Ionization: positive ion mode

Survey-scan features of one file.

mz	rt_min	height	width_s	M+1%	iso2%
540.200	14.38	1.4e1	4	-	-
567.577	14.38	1.0e1	5	-	-
312.260	14.38	1.0e1	4	-	-
102.128	14.38	9.4e0	4	-	-
141.957	14.38	2.1e1	4	-	-
399.308	14.38	2.0e1	5	-	-
165.995	14.38	1.9e1	3	-	-
101.010	14.38	1.4e1	13	-	-
620.621	14.38	1.0e1	4	-	-
270.094	14.39	3.6e1	6	-	-
102.032	14.39	9.1e0	3	-	-
158.962	14.40	1.9e1	8	-	-
590.562	14.40	1.2e1	6	-	-
302.984	14.40	1.0e1	4	-	-
117.957	14.41	1.1e1	6	-	-
536.190	14.41	1.0e1	3	-	-
156.992	14.42	2.0e1	7	-	-
355.282	14.42	1.9e1	9	-	-
580.586	14.42	1.5e1	5	-	-
144.989	14.42	1.5e1	3	-	-
101.505	14.42	1.4e1	4	-	-
480.462	14.42	1.3e1	4	-	-
223.992	14.43	2.4e1	6	-	-
142.990	14.43	2.2e1	7	-	-
312.265	14.43	1.7e1	10	-	-
548.513	14.43	1.4e1	3	-	-
618.608	14.43	1.3e1	2	-	-
452.407	14.43	1.2e1	4	-	-
578.565	14.43	1.1e1	3	-	-
648.655	14.43	1.0e1	7	-	-
506.255	14.44	3.4e1	15	-	-
145.956	14.44	3.3e1	12	-	-
241.890	14.44	2.4e1	4	-	-
399.315	14.44	2.3e1	4	-	-
101.074	14.45	1.6e1	5	-	-
422.389	14.45	1.4e1	5	-	-
182.964	14.46	3.9e1	14	-	-
186.982	14.46	3.8e1	18	-	-
524.511	14.46	1.1e1	7	-	-
592.589	14.46	1.1e1	5	-	-
